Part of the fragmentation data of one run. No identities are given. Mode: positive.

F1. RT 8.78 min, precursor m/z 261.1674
<peaks>
m/z: 259.1146 | rel: 705
m/z: 259.0782 | rel: 999
m/z: 244.1879 | rel: 627
m/z: 145.9680 | rel: 803
</peaks>

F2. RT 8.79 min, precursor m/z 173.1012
<peaks>
m/z: 158.1227 | rel: 999
m/z: 146.1169 | rel: 703
m/z: 139.9890 | rel: 721
m/z: 132.0807 | rel: 869
</peaks>

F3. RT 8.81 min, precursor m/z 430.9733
<peaks>
m/z: 429.3708 | rel: 150
m/z: 429.3183 | rel: 266
m/z: 429.2471 | rel: 162
m/z: 428.7443 | rel: 201
m/z: 428.2254 | rel: 231
m/z: 390.2576 | rel: 150
m/z: 389.1754 | rel: 320
m/z: 362.9224 | rel: 579
m/z: 320.8621 | rel: 158
m/z: 312.2982 | rel: 162
m/z: 311.3074 | rel: 185
m/z: 294.9400 | rel: 328
m/z: 227.9497 | rel: 189
m/z: 226.9475 | rel: 999
</peaks>

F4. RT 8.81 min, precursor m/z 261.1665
<peaks>
m/z: 259.0706 | rel: 916
m/z: 170.0930 | rel: 936
m/z: 140.9935 | rel: 999
</peaks>

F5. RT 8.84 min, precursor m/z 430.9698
<peaks>
m/z: 429.3141 | rel: 164
m/z: 429.2341 | rel: 126
m/z: 429.1863 | rel: 129
m/z: 428.3170 | rel: 115
m/z: 391.2891 | rel: 161
m/z: 385.1848 | rel: 112
m/z: 362.9172 | rel: 80
m/z: 360.9338 | rel: 109
m/z: 320.8699 | rel: 106
m/z: 295.0264 | rel: 106
m/z: 294.9341 | rel: 109
m/z: 227.9503 | rel: 152
m/z: 226.9975 | rel: 161
m/z: 226.9498 | rel: 999
</peaks>

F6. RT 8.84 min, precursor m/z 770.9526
<peaks>
m/z: 769.0198 | rel: 304
m/z: 703.8773 | rel: 357
m/z: 702.8527 | rel: 352
m/z: 637.8076 | rel: 238
m/z: 634.8804 | rel: 999
m/z: 430.9080 | rel: 509
m/z: 362.9246 | rel: 214
m/z: 294.9307 | rel: 219
m/z: 270.9846 | rel: 224
m/z: 265.9638 | rel: 243
m/z: 227.9473 | rel: 404
m/z: 226.9832 | rel: 285
m/z: 226.9510 | rel: 837
m/z: 135.0056 | rel: 247
</peaks>

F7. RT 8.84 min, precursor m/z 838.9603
<peaks>
m/z: 829.1423 | rel: 249
m/z: 816.9437 | rel: 272
m/z: 804.8553 | rel: 211
m/z: 702.8658 | rel: 249
m/z: 566.8881 | rel: 244
m/z: 499.9320 | rel: 202
m/z: 430.9091 | rel: 197
m/z: 364.9264 | rel: 244
m/z: 363.9352 | rel: 206
m/z: 362.9288 | rel: 356
m/z: 294.9341 | rel: 370
m/z: 227.9468 | rel: 263
m/z: 226.9507 | rel: 999
m/z: 135.0033 | rel: 295
</peaks>

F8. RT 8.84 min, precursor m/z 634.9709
<peaks>
m/z: 633.4258 | rel: 325
m/z: 633.1127 | rel: 284
m/z: 631.3883 | rel: 229
m/z: 598.4008 | rel: 225
m/z: 566.8980 | rel: 362
m/z: 498.8942 | rel: 486
m/z: 467.4056 | rel: 215
m/z: 430.9117 | rel: 541
m/z: 362.9552 | rel: 225
m/z: 362.9217 | rel: 623
m/z: 226.9505 | rel: 999
m/z: 193.2039 | rel: 234
m/z: 161.0208 | rel: 252
m/z: 158.9623 | rel: 380
</peaks>

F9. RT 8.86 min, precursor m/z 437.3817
<peaks>
m/z: 435.2762 | rel: 316
m/z: 391.1784 | rel: 350
m/z: 390.1998 | rel: 273
m/z: 389.1758 | rel: 999
m/z: 371.1671 | rel: 282
m/z: 366.9508 | rel: 419
m/z: 357.1452 | rel: 324
m/z: 304.9797 | rel: 333
m/z: 267.0654 | rel: 290
m/z: 265.9610 | rel: 350
m/z: 249.1129 | rel: 299
m/z: 227.2182 | rel: 359
m/z: 184.8905 | rel: 299
m/z: 164.9266 | rel: 350
</peaks>

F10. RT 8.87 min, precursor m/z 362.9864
<peaks>
m/z: 361.1474 | rel: 119
m/z: 361.1328 | rel: 103
m/z: 361.0099 | rel: 95
m/z: 360.1711 | rel: 116
m/z: 345.2099 | rel: 159
m/z: 324.2654 | rel: 92
m/z: 323.2598 | rel: 135
m/z: 289.1270 | rel: 116
m/z: 273.0525 | rel: 111
m/z: 226.9490 | rel: 999
m/z: 216.9150 | rel: 122
m/z: 159.9648 | rel: 116
m/z: 158.9649 | rel: 285
m/z: 98.9856 | rel: 85
</peaks>

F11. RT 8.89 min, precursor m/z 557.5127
<peaks>
m/z: 555.2177 | rel: 706
m/z: 554.8755 | rel: 823
m/z: 554.3553 | rel: 980
m/z: 433.0905 | rel: 804
m/z: 372.1599 | rel: 706
m/z: 355.8935 | rel: 940
m/z: 333.9457 | rel: 745
m/z: 307.8736 | rel: 725
m/z: 285.0269 | rel: 960
m/z: 284.9060 | rel: 823
m/z: 237.1406 | rel: 706
m/z: 226.9509 | rel: 960
m/z: 200.9522 | rel: 706
m/z: 135.0032 | rel: 999
</peaks>

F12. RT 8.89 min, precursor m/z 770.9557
<peaks>
m/z: 769.2416 | rel: 165
m/z: 768.2087 | rel: 214
m/z: 634.8788 | rel: 203
m/z: 566.1719 | rel: 203
m/z: 498.9073 | rel: 329
m/z: 474.9205 | rel: 195
m/z: 430.9077 | rel: 237
m/z: 414.8961 | rel: 168
m/z: 362.9177 | rel: 383
m/z: 268.9673 | rel: 188
m/z: 227.9458 | rel: 180
m/z: 226.9499 | rel: 999
m/z: 172.9468 | rel: 165
m/z: 158.9554 | rel: 360
</peaks>

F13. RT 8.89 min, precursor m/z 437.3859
<peaks>
m/z: 435.1883 | rel: 677
m/z: 435.1509 | rel: 435
m/z: 397.2469 | rel: 548
m/z: 390.2113 | rel: 999
m/z: 389.1890 | rel: 725
m/z: 388.8525 | rel: 580
m/z: 368.0449 | rel: 516
m/z: 350.9335 | rel: 612
m/z: 252.8712 | rel: 564
m/z: 215.0519 | rel: 645
m/z: 173.0751 | rel: 645
m/z: 148.9349 | rel: 467
</peaks>

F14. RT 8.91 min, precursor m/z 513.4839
<peaks>
m/z: 511.8405 | rel: 749
m/z: 511.8045 | rel: 734
m/z: 511.3530 | rel: 656
m/z: 510.3432 | rel: 624
m/z: 473.1007 | rel: 609
m/z: 473.0874 | rel: 734
m/z: 471.1040 | rel: 734
m/z: 381.2973 | rel: 515
m/z: 310.9887 | rel: 718
m/z: 306.8933 | rel: 593
m/z: 247.1003 | rel: 562
m/z: 239.9649 | rel: 593
m/z: 226.9507 | rel: 687
m/z: 178.0898 | rel: 999
</peaks>

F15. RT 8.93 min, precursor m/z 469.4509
<peaks>
m/z: 467.3148 | rel: 435
m/z: 467.2818 | rel: 692
m/z: 467.2659 | rel: 474
m/z: 467.2525 | rel: 435
m/z: 466.8246 | rel: 576
m/z: 444.1539 | rel: 512
m/z: 427.2959 | rel: 512
m/z: 403.3495 | rel: 563
m/z: 336.9374 | rel: 666
m/z: 334.0218 | rel: 487
m/z: 286.0556 | rel: 435
m/z: 265.9631 | rel: 999
m/z: 129.9783 | rel: 423
m/z: 116.0547 | rel: 820
</peaks>

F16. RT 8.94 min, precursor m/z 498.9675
<peaks>
m/z: 497.3500 | rel: 133
m/z: 496.3166 | rel: 168
m/z: 459.9586 | rel: 130
m/z: 457.1975 | rel: 155
m/z: 456.8487 | rel: 139
m/z: 431.9026 | rel: 142
m/z: 430.9102 | rel: 307
m/z: 362.9254 | rel: 509
m/z: 361.3116 | rel: 126
m/z: 336.9228 | rel: 149
m/z: 292.9756 | rel: 145
m/z: 226.9471 | rel: 999
m/z: 161.0181 | rel: 164
m/z: 158.9630 | rel: 629
</peaks>

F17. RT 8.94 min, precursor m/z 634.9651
<peaks>
m/z: 632.4156 | rel: 216
m/z: 631.4438 | rel: 236
m/z: 591.3101 | rel: 241
m/z: 570.3265 | rel: 231
m/z: 567.8725 | rel: 241
m/z: 498.8950 | rel: 211
m/z: 474.9462 | rel: 211
m/z: 430.9084 | rel: 693
m/z: 383.9319 | rel: 256
m/z: 365.0124 | rel: 221
m/z: 362.9246 | rel: 999
m/z: 294.9749 | rel: 221
m/z: 226.9498 | rel: 843
m/z: 90.9762 | rel: 266
</peaks>

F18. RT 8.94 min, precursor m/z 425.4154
<peaks>
m/z: 423.3498 | rel: 728
m/z: 423.2062 | rel: 406
m/z: 423.1909 | rel: 745
m/z: 403.3295 | rel: 728
m/z: 389.1780 | rel: 508
m/z: 385.2001 | rel: 559
m/z: 384.2010 | rel: 609
m/z: 358.2809 | rel: 660
m/z: 316.2281 | rel: 779
m/z: 252.1615 | rel: 542
m/z: 236.8954 | rel: 999
m/z: 233.1677 | rel: 813
m/z: 226.0703 | rel: 491
m/z: 220.9420 | rel: 897
</peaks>

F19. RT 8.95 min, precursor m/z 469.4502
<peaks>
m/z: 467.2638 | rel: 539
m/z: 466.5237 | rel: 526
m/z: 466.3218 | rel: 526
m/z: 427.9584 | rel: 421
m/z: 413.2601 | rel: 447
m/z: 321.1263 | rel: 539
m/z: 318.1098 | rel: 683
m/z: 268.9476 | rel: 500
m/z: 265.9598 | rel: 434
m/z: 225.0811 | rel: 512
m/z: 200.9475 | rel: 999
m/z: 184.8954 | rel: 473
m/z: 129.9874 | rel: 447
m/z: 116.0563 | rel: 500
</peaks>

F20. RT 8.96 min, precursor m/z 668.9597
<peaks>
m/z: 667.3370 | rel: 496
m/z: 665.4340 | rel: 299
m/z: 649.4120 | rel: 313
m/z: 604.8629 | rel: 313
m/z: 530.8320 | rel: 306
m/z: 498.8983 | rel: 279
m/z: 439.4238 | rel: 299
m/z: 431.9398 | rel: 285
m/z: 363.9222 | rel: 272
m/z: 362.9264 | rel: 340
m/z: 320.8554 | rel: 279
m/z: 265.9558 | rel: 285
m/z: 226.9489 | rel: 999
m/z: 158.9632 | rel: 340
</peaks>

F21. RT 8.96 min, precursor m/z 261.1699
<peaks>
m/z: 259.1108 | rel: 719
m/z: 259.0953 | rel: 341
m/z: 259.0768 | rel: 999
m/z: 199.9576 | rel: 585
</peaks>

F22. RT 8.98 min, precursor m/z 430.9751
<peaks>
m/z: 429.3136 | rel: 113
m/z: 429.2174 | rel: 238
m/z: 429.1654 | rel: 116
m/z: 394.2345 | rel: 85
m/z: 362.9253 | rel: 141
m/z: 319.0012 | rel: 163
m/z: 295.0747 | rel: 128
m/z: 294.9236 | rel: 88
m/z: 227.9486 | rel: 247
m/z: 226.9501 | rel: 999
m/z: 197.9705 | rel: 175
m/z: 180.9798 | rel: 138
m/z: 158.9629 | rel: 651
m/z: 90.9743 | rel: 91
</peaks>

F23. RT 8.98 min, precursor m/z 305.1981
<peaks>
m/z: 305.1991 | rel: 500
m/z: 303.2718 | rel: 333
m/z: 303.1678 | rel: 510
m/z: 303.1322 | rel: 999
m/z: 303.1004 | rel: 448
m/z: 303.0535 | rel: 531
m/z: 286.7460 | rel: 198
m/z: 286.2711 | rel: 354
m/z: 245.1087 | rel: 323
m/z: 202.8549 | rel: 375
m/z: 193.0959 | rel: 240
</peaks>

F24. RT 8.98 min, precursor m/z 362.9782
<peaks>
m/z: 361.1727 | rel: 151
m/z: 361.1188 | rel: 130
m/z: 361.0494 | rel: 66
m/z: 345.1352 | rel: 77
m/z: 324.0631 | rel: 66
m/z: 324.0031 | rel: 117
m/z: 306.1790 | rel: 87
m/z: 305.2049 | rel: 83
m/z: 305.1632 | rel: 94
m/z: 231.7965 | rel: 70
m/z: 228.9696 | rel: 92
m/z: 226.9499 | rel: 999
m/z: 158.9595 | rel: 196
m/z: 119.0893 | rel: 77
</peaks>

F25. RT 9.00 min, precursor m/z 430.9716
<peaks>
m/z: 429.3290 | rel: 211
m/z: 429.2343 | rel: 133
m/z: 428.2654 | rel: 138
m/z: 427.3812 | rel: 111
m/z: 362.9221 | rel: 310
m/z: 360.1391 | rel: 101
m/z: 305.8997 | rel: 108
m/z: 294.9741 | rel: 103
m/z: 294.9366 | rel: 302
m/z: 291.2405 | rel: 108
m/z: 260.0834 | rel: 101
m/z: 226.9501 | rel: 999
m/z: 196.9773 | rel: 136
m/z: 158.9613 | rel: 98
</peaks>

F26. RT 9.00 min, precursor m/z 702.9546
<peaks>
m/z: 701.3741 | rel: 193
m/z: 700.1391 | rel: 175
m/z: 700.0264 | rel: 263
m/z: 699.5184 | rel: 175
m/z: 699.0652 | rel: 214
m/z: 687.9391 | rel: 235
m/z: 609.3267 | rel: 161
m/z: 567.8659 | rel: 161
m/z: 566.8871 | rel: 543
m/z: 431.9138 | rel: 158
m/z: 430.9192 | rel: 585
m/z: 294.9381 | rel: 165
m/z: 226.9489 | rel: 999
m/z: 158.9646 | rel: 273
</peaks>

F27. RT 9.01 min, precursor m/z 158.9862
<peaks>
m/z: 146.0801 | rel: 714
m/z: 133.0654 | rel: 999
m/z: 131.0578 | rel: 767
m/z: 121.0885 | rel: 606
m/z: 117.9539 | rel: 606
m/z: 115.9570 | rel: 624
</peaks>

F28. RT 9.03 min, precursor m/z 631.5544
<peaks>
m/z: 628.3740 | rel: 77
m/z: 498.9398 | rel: 126
m/z: 430.9079 | rel: 317
m/z: 363.9293 | rel: 79
m/z: 362.9282 | rel: 99
m/z: 329.2295 | rel: 62
m/z: 328.2336 | rel: 311
m/z: 327.2271 | rel: 999
m/z: 294.9336 | rel: 63
m/z: 271.1445 | rel: 67
m/z: 226.9493 | rel: 325
m/z: 178.9136 | rel: 72
m/z: 158.9642 | rel: 67
m/z: 90.9799 | rel: 64
</peaks>

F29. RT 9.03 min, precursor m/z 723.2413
<peaks>
m/z: 721.5219 | rel: 732
m/z: 641.3387 | rel: 628
m/z: 635.0704 | rel: 428
m/z: 588.1927 | rel: 447
m/z: 478.9347 | rel: 476
m/z: 435.2206 | rel: 523
m/z: 367.2011 | rel: 438
m/z: 362.9395 | rel: 666
m/z: 338.2860 | rel: 504
m/z: 287.1399 | rel: 447
m/z: 265.9619 | rel: 504
m/z: 243.9384 | rel: 428
m/z: 226.9532 | rel: 761
m/z: 135.0029 | rel: 999
</peaks>

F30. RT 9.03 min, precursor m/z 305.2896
<peaks>
m/z: 303.1466 | rel: 273
m/z: 303.1069 | rel: 999
m/z: 140.1042 | rel: 463
m/z: 129.9759 | rel: 409
m/z: 124.0339 | rel: 336
m/z: 123.0429 | rel: 382
m/z: 105.0318 | rel: 391
</peaks>

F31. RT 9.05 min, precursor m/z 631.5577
<peaks>
m/z: 629.2799 | rel: 112
m/z: 629.0685 | rel: 110
m/z: 566.8348 | rel: 107
m/z: 498.8988 | rel: 203
m/z: 498.8067 | rel: 112
m/z: 431.9523 | rel: 110
m/z: 430.9126 | rel: 468
m/z: 394.9539 | rel: 112
m/z: 362.9315 | rel: 522
m/z: 346.2414 | rel: 121
m/z: 328.2298 | rel: 258
m/z: 327.2264 | rel: 999
m/z: 226.9507 | rel: 588
m/z: 158.9699 | rel: 141
</peaks>

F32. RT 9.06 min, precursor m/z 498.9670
<peaks>
m/z: 497.2860 | rel: 81
m/z: 497.2340 | rel: 101
m/z: 430.9319 | rel: 83
m/z: 429.2932 | rel: 113
m/z: 388.8484 | rel: 93
m/z: 363.0460 | rel: 87
m/z: 362.9286 | rel: 190
m/z: 320.8840 | rel: 89
m/z: 318.8662 | rel: 77
m/z: 228.9666 | rel: 103
m/z: 227.9519 | rel: 115
m/z: 226.9510 | rel: 999
m/z: 173.0750 | rel: 81
m/z: 158.9619 | rel: 95
</peaks>

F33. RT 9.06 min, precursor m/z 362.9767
<peaks>
m/z: 361.1793 | rel: 121
m/z: 361.1460 | rel: 104
m/z: 361.1033 | rel: 118
m/z: 323.2229 | rel: 107
m/z: 306.1686 | rel: 124
m/z: 305.1702 | rel: 124
m/z: 257.1371 | rel: 121
m/z: 240.8811 | rel: 104
m/z: 233.0797 | rel: 150
m/z: 228.1394 | rel: 83
m/z: 227.9561 | rel: 89
m/z: 226.9515 | rel: 999
m/z: 192.1018 | rel: 92
m/z: 158.9583 | rel: 253
</peaks>

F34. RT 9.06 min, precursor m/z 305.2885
<peaks>
m/z: 303.1277 | rel: 606
m/z: 265.1368 | rel: 442
m/z: 236.1518 | rel: 319
m/z: 159.0397 | rel: 344
m/z: 123.0451 | rel: 999
m/z: 105.0279 | rel: 270
</peaks>

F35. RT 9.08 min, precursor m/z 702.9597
<peaks>
m/z: 701.4022 | rel: 133
m/z: 701.0370 | rel: 141
m/z: 699.5370 | rel: 201
m/z: 634.8894 | rel: 169
m/z: 569.3180 | rel: 133
m/z: 566.8890 | rel: 357
m/z: 497.8402 | rel: 133
m/z: 430.9176 | rel: 430
m/z: 401.9417 | rel: 189
m/z: 362.9247 | rel: 277
m/z: 227.9559 | rel: 161
m/z: 226.9511 | rel: 999
m/z: 189.9931 | rel: 136
m/z: 158.9641 | rel: 297
</peaks>

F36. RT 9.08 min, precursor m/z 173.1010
<peaks>
m/z: 161.1182 | rel: 976
m/z: 160.1014 | rel: 953
m/z: 159.1081 | rel: 372
m/z: 146.0931 | rel: 999
</peaks>

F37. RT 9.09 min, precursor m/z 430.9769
<peaks>
m/z: 429.3212 | rel: 154
m/z: 429.1890 | rel: 105
m/z: 428.2935 | rel: 192
m/z: 389.1747 | rel: 124
m/z: 363.9104 | rel: 116
m/z: 363.8363 | rel: 111
m/z: 362.9266 | rel: 181
m/z: 296.9404 | rel: 108
m/z: 294.9386 | rel: 178
m/z: 228.9554 | rel: 97
m/z: 227.9554 | rel: 105
m/z: 226.9528 | rel: 999
m/z: 215.0643 | rel: 119
m/z: 158.9569 | rel: 130
</peaks>

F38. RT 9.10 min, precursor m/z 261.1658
<peaks>
m/z: 259.1525 | rel: 485
m/z: 259.1182 | rel: 999
m/z: 259.0731 | rel: 813
m/z: 221.0970 | rel: 243
m/z: 216.1456 | rel: 728
m/z: 215.0909 | rel: 500
m/z: 202.1226 | rel: 314
m/z: 178.8509 | rel: 842
</peaks>

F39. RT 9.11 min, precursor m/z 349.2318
<peaks>
m/z: 347.2917 | rel: 203
m/z: 347.1694 | rel: 500
m/z: 331.1280 | rel: 453
m/z: 306.9575 | rel: 608
m/z: 301.2151 | rel: 500
m/z: 291.9394 | rel: 625
m/z: 281.0014 | rel: 484
m/z: 219.1869 | rel: 999
m/z: 218.1806 | rel: 687
m/z: 211.0479 | rel: 703
m/z: 122.0571 | rel: 858
</peaks>

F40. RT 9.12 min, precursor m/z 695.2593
<peaks>
m/z: 693.4798 | rel: 999
m/z: 693.3501 | rel: 616
m/z: 692.3969 | rel: 561
m/z: 654.3827 | rel: 588
m/z: 625.5035 | rel: 739
m/z: 515.0114 | rel: 561
m/z: 465.3484 | rel: 643
m/z: 464.3317 | rel: 794
m/z: 370.2020 | rel: 588
m/z: 354.8817 | rel: 588
m/z: 336.3106 | rel: 616
m/z: 279.2258 | rel: 616
m/z: 252.9118 | rel: 547
m/z: 226.9494 | rel: 698
</peaks>

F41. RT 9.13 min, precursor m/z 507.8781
<peaks>
m/z: 506.2885 | rel: 599
m/z: 506.1766 | rel: 799
m/z: 505.3339 | rel: 615
m/z: 475.3035 | rel: 722
m/z: 442.8689 | rel: 584
m/z: 439.2501 | rel: 630
m/z: 437.2307 | rel: 584
m/z: 392.8854 | rel: 645
m/z: 381.2944 | rel: 691
m/z: 270.9754 | rel: 569
m/z: 226.9500 | rel: 799
m/z: 217.1174 | rel: 999
m/z: 158.9624 | rel: 599
m/z: 133.9836 | rel: 645
</peaks>

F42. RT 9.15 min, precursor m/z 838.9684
<peaks>
m/z: 837.4130 | rel: 194
m/z: 835.4391 | rel: 140
m/z: 797.8337 | rel: 165
m/z: 770.8804 | rel: 248
m/z: 703.8512 | rel: 262
m/z: 702.8613 | rel: 322
m/z: 634.8772 | rel: 140
m/z: 566.9023 | rel: 213
m/z: 517.2838 | rel: 154
m/z: 430.9152 | rel: 225
m/z: 362.9242 | rel: 598
m/z: 294.9413 | rel: 239
m/z: 270.9766 | rel: 148
m/z: 226.9508 | rel: 999
</peaks>

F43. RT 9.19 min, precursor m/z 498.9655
<peaks>
m/z: 496.8449 | rel: 108
m/z: 496.3350 | rel: 91
m/z: 475.3979 | rel: 113
m/z: 389.1628 | rel: 113
m/z: 363.0236 | rel: 98
m/z: 362.9286 | rel: 251
m/z: 362.8758 | rel: 91
m/z: 227.9629 | rel: 87
m/z: 227.9466 | rel: 93
m/z: 226.9513 | rel: 999
m/z: 198.0435 | rel: 106
m/z: 184.8958 | rel: 98
m/z: 158.9729 | rel: 89
m/z: 158.9586 | rel: 102
</peaks>

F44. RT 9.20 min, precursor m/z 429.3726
<peaks>
m/z: 427.3082 | rel: 61
m/z: 427.2668 | rel: 65
m/z: 427.2154 | rel: 81
m/z: 427.1809 | rel: 65
m/z: 388.2611 | rel: 150
m/z: 363.1677 | rel: 70
m/z: 294.9349 | rel: 151
m/z: 287.0867 | rel: 79
m/z: 228.9518 | rel: 94
m/z: 227.9487 | rel: 103
m/z: 226.9516 | rel: 999
m/z: 218.9092 | rel: 60
m/z: 158.9747 | rel: 81
m/z: 134.1769 | rel: 101
</peaks>

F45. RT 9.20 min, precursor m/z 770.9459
<peaks>
m/z: 769.3954 | rel: 114
m/z: 753.2490 | rel: 118
m/z: 750.4992 | rel: 130
m/z: 747.5967 | rel: 134
m/z: 729.3533 | rel: 114
m/z: 726.8513 | rel: 139
m/z: 704.9496 | rel: 127
m/z: 634.8702 | rel: 405
m/z: 566.8771 | rel: 165
m/z: 521.9741 | rel: 125
m/z: 498.8944 | rel: 123
m/z: 430.9113 | rel: 125
m/z: 362.9261 | rel: 320
m/z: 226.9497 | rel: 999
</peaks>

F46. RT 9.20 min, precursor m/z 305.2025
<peaks>
m/z: 303.1353 | rel: 999
m/z: 236.0573 | rel: 406
m/z: 235.0587 | rel: 778
m/z: 195.9685 | rel: 542
</peaks>

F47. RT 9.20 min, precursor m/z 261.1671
<peaks>
m/z: 259.1066 | rel: 879
m/z: 259.0730 | rel: 879
m/z: 243.1007 | rel: 939
m/z: 219.2095 | rel: 759
m/z: 191.0005 | rel: 999
</peaks>

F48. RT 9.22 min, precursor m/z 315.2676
<peaks>
m/z: 313.2068 | rel: 999
m/z: 305.0662 | rel: 727
m/z: 293.0681 | rel: 908
m/z: 256.0633 | rel: 931
</peaks>

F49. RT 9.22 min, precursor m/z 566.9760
<peaks>
m/z: 565.3680 | rel: 142
m/z: 534.8311 | rel: 149
m/z: 499.0828 | rel: 159
m/z: 498.9078 | rel: 327
m/z: 483.2118 | rel: 192
m/z: 430.9152 | rel: 672
m/z: 423.1852 | rel: 145
m/z: 364.9276 | rel: 159
m/z: 362.9261 | rel: 999
m/z: 294.9402 | rel: 324
m/z: 226.9507 | rel: 675
m/z: 204.7612 | rel: 152
m/z: 161.0158 | rel: 155
m/z: 90.9706 | rel: 152
</peaks>

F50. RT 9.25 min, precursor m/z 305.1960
<peaks>
m/z: 303.1304 | rel: 380
m/z: 303.1046 | rel: 999
m/z: 303.0542 | rel: 559
m/z: 302.2857 | rel: 300
m/z: 231.0493 | rel: 860
m/z: 206.9081 | rel: 919
m/z: 187.8923 | rel: 479
</peaks>

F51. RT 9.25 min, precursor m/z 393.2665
<peaks>
m/z: 391.3291 | rel: 952
m/z: 391.1913 | rel: 836
m/z: 391.1402 | rel: 511
m/z: 390.8333 | rel: 464
m/z: 362.3154 | rel: 209
m/z: 362.2283 | rel: 302
m/z: 327.0590 | rel: 999
m/z: 293.1331 | rel: 952
m/z: 226.9466 | rel: 952
</peaks>

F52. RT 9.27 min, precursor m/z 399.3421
<peaks>
m/z: 397.2879 | rel: 457
m/z: 397.2151 | rel: 609
m/z: 357.1445 | rel: 525
m/z: 341.2579 | rel: 846
m/z: 296.2853 | rel: 389
m/z: 265.9612 | rel: 999
m/z: 240.2670 | rel: 372
m/z: 230.7677 | rel: 102
m/z: 227.9501 | rel: 795
m/z: 217.1109 | rel: 559
m/z: 207.9508 | rel: 728
</peaks>

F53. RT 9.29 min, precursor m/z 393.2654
<peaks>
m/z: 256.9622 | rel: 999
m/z: 226.9451 | rel: 839
m/z: 149.0104 | rel: 360
</peaks>

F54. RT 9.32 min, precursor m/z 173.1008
<peaks>
m/z: 171.0736 | rel: 999
m/z: 161.1171 | rel: 568
</peaks>

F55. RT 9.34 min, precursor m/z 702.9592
<peaks>
m/z: 701.3877 | rel: 302
m/z: 699.5345 | rel: 485
m/z: 699.0486 | rel: 189
m/z: 699.0142 | rel: 350
m/z: 634.8710 | rel: 293
m/z: 566.8911 | rel: 686
m/z: 498.8966 | rel: 226
m/z: 432.9208 | rel: 175
m/z: 430.9163 | rel: 652
m/z: 362.9514 | rel: 169
m/z: 362.9202 | rel: 291
m/z: 294.9303 | rel: 195
m/z: 226.9499 | rel: 999
m/z: 158.9627 | rel: 406
</peaks>

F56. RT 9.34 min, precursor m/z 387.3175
<peaks>
m/z: 385.3215 | rel: 418
m/z: 385.2863 | rel: 523
m/z: 385.2440 | rel: 291
m/z: 385.1868 | rel: 511
m/z: 385.1560 | rel: 418
m/z: 347.2123 | rel: 430
m/z: 345.2133 | rel: 999
m/z: 320.8593 | rel: 418
m/z: 314.1442 | rel: 534
m/z: 252.8764 | rel: 383
m/z: 248.8111 | rel: 372
m/z: 245.0590 | rel: 453
m/z: 226.9420 | rel: 558
m/z: 184.8806 | rel: 523
</peaks>

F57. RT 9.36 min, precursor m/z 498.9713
<peaks>
m/z: 497.3672 | rel: 103
m/z: 497.3184 | rel: 113
m/z: 476.9599 | rel: 130
m/z: 456.3422 | rel: 130
m/z: 430.8997 | rel: 142
m/z: 388.8440 | rel: 93
m/z: 371.9136 | rel: 98
m/z: 363.9294 | rel: 103
m/z: 362.9203 | rel: 238
m/z: 294.9261 | rel: 108
m/z: 252.8722 | rel: 93
m/z: 227.1214 | rel: 91
m/z: 226.9512 | rel: 999
m/z: 90.9704 | rel: 105
</peaks>

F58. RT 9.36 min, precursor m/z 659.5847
<peaks>
m/z: 657.3580 | rel: 963
m/z: 656.0554 | rel: 473
m/z: 655.7039 | rel: 553
m/z: 592.8097 | rel: 446
m/z: 566.9097 | rel: 598
m/z: 524.8467 | rel: 401
m/z: 494.3459 | rel: 401
m/z: 389.1761 | rel: 482
m/z: 362.9203 | rel: 428
m/z: 341.2413 | rel: 999
m/z: 336.9370 | rel: 500
m/z: 252.8885 | rel: 428
m/z: 227.9588 | rel: 518
m/z: 171.0572 | rel: 410
</peaks>

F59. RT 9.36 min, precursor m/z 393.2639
<peaks>
m/z: 391.3828 | rel: 793
m/z: 391.1868 | rel: 706
m/z: 391.1585 | rel: 999
m/z: 390.1674 | rel: 637
m/z: 375.6682 | rel: 620
m/z: 357.1402 | rel: 551
m/z: 353.2851 | rel: 637
m/z: 327.9616 | rel: 569
m/z: 322.9720 | rel: 620
m/z: 306.8893 | rel: 706
m/z: 243.9384 | rel: 603
m/z: 226.9523 | rel: 758
m/z: 158.9567 | rel: 637
m/z: 149.0220 | rel: 724
</peaks>

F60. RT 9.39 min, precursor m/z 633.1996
<peaks>
m/z: 631.4299 | rel: 310
m/z: 631.3942 | rel: 294
m/z: 631.1115 | rel: 697
m/z: 566.8848 | rel: 461
m/z: 498.8953 | rel: 755
m/z: 455.0628 | rel: 182
m/z: 430.9124 | rel: 619
m/z: 409.2681 | rel: 217
m/z: 362.9290 | rel: 469
m/z: 294.9330 | rel: 194
m/z: 228.9552 | rel: 186
m/z: 226.9505 | rel: 999
m/z: 160.9671 | rel: 197
m/z: 158.9605 | rel: 267
</peaks>

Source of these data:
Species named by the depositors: Homo sapiens
Mass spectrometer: maXis
Study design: Skin swabs from many body sites of two healthy volunteers were analysed by LC-MS/MS to map the molecular composition of the skin surface in 3D. Beauty products used by the subjects and blanks are also included.
Project: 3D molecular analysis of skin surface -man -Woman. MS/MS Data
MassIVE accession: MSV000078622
